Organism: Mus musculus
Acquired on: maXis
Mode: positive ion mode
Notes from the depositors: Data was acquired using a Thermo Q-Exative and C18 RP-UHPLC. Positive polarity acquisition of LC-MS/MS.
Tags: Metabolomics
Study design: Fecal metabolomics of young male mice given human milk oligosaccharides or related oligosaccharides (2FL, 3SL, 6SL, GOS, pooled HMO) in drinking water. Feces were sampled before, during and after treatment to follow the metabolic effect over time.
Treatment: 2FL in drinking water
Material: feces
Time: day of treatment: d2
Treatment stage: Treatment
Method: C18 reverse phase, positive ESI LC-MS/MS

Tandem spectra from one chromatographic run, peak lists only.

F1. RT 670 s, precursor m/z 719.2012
| m/z | rel. int. |
|---|---|
| 179.127 | 100 |
| 607.434 | 93 |
| 409.281 | 86 |
| 547.380 | 81 |
| 402.276 | 79 |
| 380.258 | 76 |
| 505.358 | 75 |
| 467.324 | 73 |
| 447.309 | 69 |
| 351.241 | 61 |
| 487.343 | 61 |
| 438.813 | 59 |
| 233.178 | 57 |
| 518.358 | 57 |
| 491.335 | 55 |
| 273.193 | 54 |
| 335.227 | 53 |
| 373.262 | 52 |

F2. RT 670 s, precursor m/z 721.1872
| m/z | rel. int. |
|---|---|
| 721.188 | 100 |
| 117.096 | 4 |
| 489.344 | 3 |
| 373.248 | 3 |
| 525.376 | 3 |
| 375.254 | 3 |
| 438.311 | 3 |
| 505.357 | 3 |
| 460.820 | 2 |
| 351.242 | 2 |
| 547.387 | 2 |
| 352.239 | 2 |
| 433.291 | 2 |
| 277.216 | 2 |
| 157.131 | 2 |
| 380.264 | 2 |
| 431.803 | 2 |
| 490.358 | 2 |

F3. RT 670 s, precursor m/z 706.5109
| m/z | rel. int. |
|---|---|
| 706.510 | 100 |
| 686.822 | 8 |
| 505.357 | 7 |
| 621.445 | 6 |
| 409.287 | 6 |
| 467.328 | 6 |
| 447.307 | 5 |
| 438.301 | 5 |
| 380.265 | 5 |
| 679.489 | 5 |
| 554.396 | 4 |
| 322.221 | 4 |
| 525.868 | 4 |
| 680.483 | 4 |
| 525.372 | 4 |
| 687.164 | 4 |
| 506.356 | 4 |
| 389.269 | 4 |

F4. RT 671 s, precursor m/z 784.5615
| m/z | rel. int. |
|---|---|
| 784.565 | 100 |
| 352.231 | 9 |
| 721.197 | 9 |
| 735.525 | 8 |
| 381.752 | 8 |
| 736.536 | 8 |
| 709.504 | 7 |
| 735.853 | 7 |
| 411.284 | 6 |
| 585.401 | 6 |
| 623.450 | 6 |
| 699.496 | 6 |
| 731.166 | 6 |
| 380.266 | 6 |
| 687.167 | 6 |
| 721.834 | 6 |
| 749.536 | 5 |
| 393.273 | 5 |

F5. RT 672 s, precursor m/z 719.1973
| m/z | rel. int. |
|---|---|
| 505.353 | 100 |
| 621.443 | 73 |
| 409.286 | 71 |
| 373.252 | 70 |
| 402.279 | 67 |
| 375.252 | 64 |
| 447.317 | 58 |
| 438.807 | 58 |
| 357.241 | 58 |
| 117.097 | 56 |
| 489.843 | 54 |
| 186.133 | 54 |
| 431.298 | 52 |
| 115.085 | 51 |
| 491.335 | 51 |
| 351.244 | 50 |
| 433.292 | 50 |
| 380.247 | 49 |

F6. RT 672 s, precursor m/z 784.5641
| m/z | rel. int. |
|---|---|
| 784.566 | 100 |
| 439.294 | 12 |
| 584.416 | 10 |
| 175.142 | 9 |
| 497.871 | 9 |
| 706.161 | 9 |
| 497.840 | 8 |
| 720.496 | 8 |
| 482.340 | 8 |
| 722.516 | 8 |
| 525.853 | 7 |
| 373.266 | 7 |
| 313.214 | 7 |
| 372.250 | 7 |
| 563.403 | 7 |
| 642.456 | 7 |
| 739.510 | 7 |
| 393.178 | 7 |

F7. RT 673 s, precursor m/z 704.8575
| m/z | rel. int. |
|---|---|
| 438.307 | 100 |
| 380.262 | 93 |
| 331.226 | 86 |
| 409.283 | 85 |
| 554.897 | 84 |
| 563.398 | 83 |
| 496.353 | 76 |
| 447.311 | 70 |
| 175.138 | 66 |
| 438.805 | 66 |
| 680.491 | 63 |
| 157.110 | 62 |
| 621.441 | 61 |
| 701.828 | 58 |
| 467.332 | 58 |
| 663.468 | 57 |
| 466.806 | 56 |
| 409.790 | 55 |

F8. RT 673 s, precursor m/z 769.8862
| m/z | rel. int. |
|---|---|
| 769.886 | 100 |
| 721.185 | 10 |
| 467.317 | 9 |
| 720.852 | 9 |
| 446.298 | 7 |
| 706.162 | 7 |
| 721.525 | 7 |
| 504.346 | 6 |
| 693.791 | 6 |
| 446.795 | 6 |
| 722.177 | 6 |
| 504.864 | 5 |
| 721.848 | 5 |
| 388.260 | 5 |
| 417.282 | 5 |
| 560.054 | 5 |
| 698.523 | 5 |
| 273.193 | 5 |

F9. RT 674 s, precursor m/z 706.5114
| m/z | rel. int. |
|---|---|
| 706.512 | 100 |
| 438.311 | 5 |
| 563.400 | 4 |
| 351.233 | 4 |
| 583.416 | 3 |
| 380.260 | 3 |
| 447.310 | 3 |
| 467.325 | 3 |
| 496.350 | 3 |
| 186.133 | 2 |
| 505.360 | 2 |
| 409.283 | 2 |
| 525.364 | 2 |
| 622.443 | 2 |
| 389.266 | 2 |
| 117.098 | 2 |
| 342.234 | 2 |
| 409.787 | 2 |

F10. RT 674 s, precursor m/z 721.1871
| m/z | rel. int. |
|---|---|
| 721.188 | 100 |
| 431.289 | 3 |
| 402.272 | 3 |
| 433.294 | 3 |
| 313.212 | 3 |
| 438.304 | 3 |
| 505.360 | 3 |
| 607.429 | 3 |
| 489.342 | 2 |
| 491.336 | 2 |
| 380.262 | 2 |
| 460.321 | 2 |
| 409.280 | 2 |
| 99.085 | 2 |
| 496.838 | 2 |
| 525.887 | 2 |
| 460.818 | 2 |
| 665.475 | 2 |

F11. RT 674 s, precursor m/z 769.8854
| m/z | rel. int. |
|---|---|
| 769.886 | 100 |
| 720.857 | 13 |
| 721.189 | 13 |
| 496.347 | 12 |
| 721.522 | 11 |
| 533.857 | 8 |
| 504.346 | 8 |
| 438.305 | 7 |
| 475.326 | 7 |
| 89.063 | 6 |
| 175.137 | 6 |
| 620.425 | 6 |
| 637.445 | 6 |
| 505.360 | 6 |
| 186.139 | 5 |
| 194.135 | 5 |
| 294.954 | 5 |
| 612.433 | 5 |

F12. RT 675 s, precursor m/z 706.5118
| m/z | rel. int. |
|---|---|
| 706.512 | 100 |
| 679.485 | 4 |
| 409.281 | 4 |
| 389.267 | 4 |
| 467.329 | 3 |
| 380.266 | 2 |
| 621.451 | 2 |
| 447.312 | 2 |
| 525.373 | 2 |
| 680.490 | 2 |
| 438.303 | 2 |
| 409.786 | 2 |
| 351.238 | 2 |
| 583.419 | 2 |
| 467.837 | 2 |
| 505.351 | 2 |
| 496.345 | 2 |
| 554.893 | 2 |

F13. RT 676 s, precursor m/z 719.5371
| m/z | rel. int. |
|---|---|
| 489.333 | 100 |
| 409.283 | 91 |
| 306.208 | 73 |
| 467.333 | 66 |
| 496.343 | 66 |
| 402.281 | 61 |
| 186.132 | 59 |
| 390.268 | 59 |
| 596.415 | 59 |
| 460.824 | 57 |
| 518.864 | 56 |
| 549.383 | 54 |
| 554.408 | 51 |
| 433.296 | 50 |
| 448.322 | 49 |
| 431.302 | 49 |
| 117.095 | 48 |
| 438.307 | 48 |

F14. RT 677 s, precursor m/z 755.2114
| m/z | rel. int. |
|---|---|
| 755.210 | 100 |
| 706.506 | 26 |
| 706.178 | 21 |
| 706.854 | 16 |
| 707.174 | 13 |
| 496.346 | 10 |
| 467.332 | 8 |
| 540.380 | 7 |
| 627.452 | 6 |
| 707.511 | 6 |
| 351.235 | 6 |
| 563.396 | 6 |
| 710.988 | 5 |
| 438.318 | 5 |
| 735.545 | 5 |
| 705.512 | 5 |
| 76.007 | 5 |
| 735.846 | 5 |

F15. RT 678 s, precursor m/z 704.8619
| m/z | rel. int. |
|---|---|
| 447.311 | 100 |
| 409.284 | 91 |
| 438.809 | 83 |
| 467.327 | 81 |
| 563.399 | 76 |
| 679.494 | 71 |
| 505.353 | 68 |
| 380.759 | 64 |
| 380.260 | 62 |
| 467.831 | 61 |
| 331.224 | 60 |
| 438.308 | 59 |
| 496.350 | 56 |
| 496.853 | 53 |
| 233.186 | 48 |
| 621.440 | 47 |
| 351.239 | 47 |
| 186.137 | 45 |

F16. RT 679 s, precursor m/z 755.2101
| m/z | rel. int. |
|---|---|
| 755.211 | 100 |
| 706.509 | 17 |
| 706.848 | 13 |
| 424.290 | 12 |
| 707.508 | 10 |
| 707.176 | 9 |
| 525.363 | 8 |
| 706.182 | 7 |
| 364.249 | 6 |
| 511.360 | 6 |
| 299.197 | 5 |
| 438.307 | 5 |
| 540.383 | 5 |
| 627.943 | 5 |
| 482.330 | 5 |
| 496.345 | 4 |
| 711.513 | 4 |
| 409.318 | 4 |

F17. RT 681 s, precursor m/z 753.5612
| m/z | rel. int. |
|---|---|
| 706.174 | 100 |
| 706.514 | 68 |
| 706.845 | 40 |
| 453.307 | 32 |
| 707.164 | 32 |
| 482.332 | 24 |
| 707.513 | 21 |
| 607.430 | 21 |
| 737.532 | 21 |
| 343.241 | 20 |
| 750.936 | 19 |
| 395.272 | 18 |
| 390.271 | 17 |
| 243.170 | 17 |
| 511.875 | 16 |
| 707.849 | 16 |
| 392.785 | 16 |
| 379.255 | 16 |

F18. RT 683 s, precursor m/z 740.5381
| m/z | rel. int. |
|---|---|
| 740.537 | 100 |
| 157.111 | 18 |
| 583.422 | 13 |
| 467.331 | 12 |
| 431.310 | 11 |
| 409.286 | 10 |
| 438.297 | 10 |
| 554.410 | 10 |
| 161.124 | 9 |
| 737.136 | 9 |
| 375.250 | 8 |
| 364.242 | 8 |
| 115.078 | 7 |
| 162.904 | 7 |
| 273.223 | 7 |
| 734.699 | 7 |
| 687.159 | 7 |
| 489.506 | 7 |

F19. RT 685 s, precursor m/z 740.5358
| m/z | rel. int. |
|---|---|
| 740.536 | 100 |
| 402.275 | 6 |
| 505.346 | 6 |
| 431.299 | 6 |
| 547.385 | 6 |
| 215.159 | 5 |
| 344.222 | 5 |
| 438.304 | 4 |
| 117.096 | 4 |
| 518.369 | 4 |
| 736.781 | 4 |
| 273.200 | 4 |
| 447.307 | 4 |
| 538.382 | 4 |
| 679.486 | 4 |
| 467.838 | 4 |
| 489.336 | 4 |
| 738.546 | 4 |

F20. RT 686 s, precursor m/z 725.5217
| m/z | rel. int. |
|---|---|
| 725.522 | 100 |
| 467.829 | 8 |
| 554.402 | 7 |
| 438.307 | 6 |
| 706.170 | 6 |
| 721.839 | 6 |
| 389.265 | 6 |
| 409.275 | 6 |
| 583.414 | 5 |
| 613.440 | 5 |
| 448.308 | 5 |
| 706.851 | 5 |
| 117.096 | 5 |
| 390.272 | 5 |
| 677.292 | 5 |
| 707.174 | 4 |
| 720.904 | 4 |
| 381.255 | 4 |

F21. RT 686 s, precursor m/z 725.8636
| m/z | rel. int. |
|---|---|
| 725.860 | 100 |
| 467.334 | 9 |
| 389.271 | 8 |
| 380.262 | 8 |
| 707.165 | 8 |
| 706.846 | 7 |
| 724.200 | 7 |
| 706.521 | 7 |
| 496.346 | 6 |
| 371.255 | 5 |
| 415.287 | 5 |
| 583.411 | 5 |
| 409.287 | 5 |
| 380.757 | 5 |
| 197.121 | 5 |
| 721.824 | 4 |
| 689.514 | 4 |
| 706.181 | 4 |

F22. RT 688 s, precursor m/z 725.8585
| m/z | rel. int. |
|---|---|
| 725.859 | 100 |
| 679.487 | 8 |
| 409.285 | 7 |
| 467.327 | 7 |
| 496.852 | 6 |
| 525.371 | 6 |
| 554.397 | 5 |
| 206.148 | 5 |
| 438.306 | 5 |
| 505.351 | 5 |
| 215.153 | 4 |
| 99.085 | 4 |
| 447.307 | 4 |
| 526.370 | 4 |
| 496.355 | 4 |
| 680.485 | 4 |
| 724.168 | 4 |
| 117.097 | 4 |

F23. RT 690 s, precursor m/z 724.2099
| m/z | rel. int. |
|---|---|
| 389.269 | 100 |
| 496.851 | 88 |
| 679.483 | 80 |
| 525.375 | 79 |
| 409.290 | 75 |
| 117.095 | 72 |
| 621.438 | 67 |
| 467.330 | 64 |
| 496.355 | 64 |
| 380.264 | 57 |
| 447.307 | 56 |
| 583.424 | 56 |
| 233.186 | 55 |
| 438.805 | 55 |
| 215.157 | 50 |
| 157.112 | 49 |
| 448.312 | 48 |
| 564.412 | 48 |

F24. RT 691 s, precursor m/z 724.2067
| m/z | rel. int. |
|---|---|
| 409.285 | 100 |
| 496.350 | 83 |
| 496.854 | 71 |
| 497.346 | 63 |
| 679.488 | 62 |
| 467.333 | 62 |
| 438.307 | 59 |
| 439.310 | 59 |
| 313.208 | 54 |
| 564.400 | 49 |
| 351.234 | 49 |
| 186.133 | 49 |
| 331.224 | 49 |
| 505.354 | 48 |
| 371.266 | 45 |
| 622.451 | 44 |
| 621.448 | 43 |
| 408.784 | 43 |

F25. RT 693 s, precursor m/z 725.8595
| m/z | rel. int. |
|---|---|
| 725.859 | 100 |
| 525.375 | 4 |
| 447.311 | 3 |
| 467.325 | 3 |
| 496.346 | 3 |
| 409.283 | 3 |
| 389.266 | 3 |
| 496.846 | 3 |
| 563.398 | 3 |
| 351.241 | 3 |
| 380.262 | 2 |
| 400.277 | 2 |
| 342.234 | 2 |
| 117.094 | 2 |
| 679.489 | 2 |
| 505.359 | 2 |
| 582.404 | 2 |
| 621.438 | 2 |

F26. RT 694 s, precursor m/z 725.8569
| m/z | rel. int. |
|---|---|
| 725.858 | 100 |
| 447.309 | 5 |
| 438.302 | 4 |
| 409.286 | 3 |
| 563.397 | 3 |
| 467.332 | 3 |
| 409.784 | 2 |
| 679.483 | 2 |
| 496.349 | 2 |
| 612.432 | 2 |
| 621.442 | 2 |
| 622.458 | 2 |
| 554.383 | 2 |
| 438.808 | 2 |
| 505.347 | 2 |
| 389.268 | 2 |
| 390.263 | 2 |
| 331.223 | 1 |

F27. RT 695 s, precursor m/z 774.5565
| m/z | rel. int. |
|---|---|
| 774.555 | 100 |
| 725.528 | 43 |
| 725.852 | 31 |
| 726.190 | 24 |
| 726.521 | 24 |
| 726.843 | 15 |
| 447.306 | 15 |
| 313.204 | 14 |
| 347.275 | 14 |
| 726.040 | 13 |
| 770.541 | 13 |
| 453.305 | 13 |
| 231.069 | 13 |
| 732.192 | 12 |
| 496.346 | 12 |
| 191.036 | 12 |
| 478.313 | 12 |
| 627.436 | 11 |

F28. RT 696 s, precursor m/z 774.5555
| m/z | rel. int. |
|---|---|
| 774.559 | 100 |
| 725.863 | 37 |
| 726.192 | 24 |
| 725.522 | 20 |
| 313.212 | 19 |
| 424.291 | 15 |
| 115.080 | 13 |
| 569.388 | 12 |
| 679.484 | 11 |
| 767.534 | 11 |
| 99.087 | 11 |
| 563.394 | 11 |
| 466.312 | 10 |
| 677.445 | 10 |
| 467.331 | 10 |
| 186.133 | 9 |
| 576.400 | 9 |
| 657.824 | 9 |

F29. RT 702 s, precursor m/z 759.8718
| m/z | rel. int. |
|---|---|
| 759.869 | 100 |
| 518.360 | 34 |
| 409.281 | 19 |
| 101.104 | 19 |
| 228.835 | 19 |
| 740.480 | 19 |
| 431.295 | 18 |
| 488.834 | 18 |
| 401.271 | 17 |
| 431.797 | 17 |
| 323.100 | 17 |
| 407.776 | 17 |
| 467.313 | 17 |
| 274.917 | 17 |
| 438.298 | 17 |
| 157.110 | 16 |
| 509.338 | 16 |
| 713.503 | 16 |

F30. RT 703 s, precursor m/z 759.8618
| m/z | rel. int. |
|---|---|
| 759.863 | 100 |
| 409.778 | 14 |
| 460.305 | 12 |
| 576.890 | 12 |
| 161.121 | 12 |
| 402.269 | 11 |
| 518.349 | 11 |
| 467.313 | 10 |
| 547.371 | 9 |
| 621.382 | 8 |
| 99.082 | 8 |
| 438.287 | 8 |
| 401.251 | 8 |
| 409.274 | 8 |
| 488.834 | 8 |
| 115.076 | 7 |
| 175.138 | 7 |
| 375.240 | 7 |
